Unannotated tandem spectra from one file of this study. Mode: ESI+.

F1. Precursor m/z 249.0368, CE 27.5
{"MZ": [249.0380,98.9759,119.0193,116.9865,189.0256],
 "RelativeIntensity": [100,54,29,18,17]}

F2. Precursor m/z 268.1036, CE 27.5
{"MZ": [136.0617,268.1037],
 "RelativeIntensity": [100,4]}

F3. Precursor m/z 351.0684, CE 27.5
{"MZ": [351.0688,173.0292,155.0182,291.0919,131.0187,289.0752,221.0505,145.0344,201.0615,157.0346,287.0528,235.0655,249.0278,169.0336],
 "RelativeIntensity": [100,14,13,12,11,10,10,9,9,8,8,7,7,7]}

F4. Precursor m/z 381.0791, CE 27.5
{"MZ": [381.0790,69.3000,354.2877,55.8713],
 "RelativeIntensity": [100,96,9,9]}

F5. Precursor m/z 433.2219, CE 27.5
{"MZ": [433.2191,119.0857,105.0702,69.0342,81.0705,159.1168,157.1011,145.1011,311.1999,95.0859,93.0704,107.0859,171.1167,329.2109],
 "RelativeIntensity": [100,98,85,82,78,74,74,71,69,69,66,65,63,63]}

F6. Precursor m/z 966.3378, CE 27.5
{"MZ": [147.0439,119.0493,309.0966,91.0547,277.0858,291.0861],
 "RelativeIntensity": [100,17,11,7,3,3]}

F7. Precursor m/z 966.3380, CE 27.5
{"MZ": [147.0439,119.0493,309.0964,91.0547,277.0855,291.0858,165.0546],
 "RelativeIntensity": [100,18,13,7,4,3,3]}

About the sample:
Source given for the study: Kadsura longipedunculata
MS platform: Q Exactive
Dataset: Reference metabolome of Kadsura longipedunculata, several tissues, redundant spectra removed
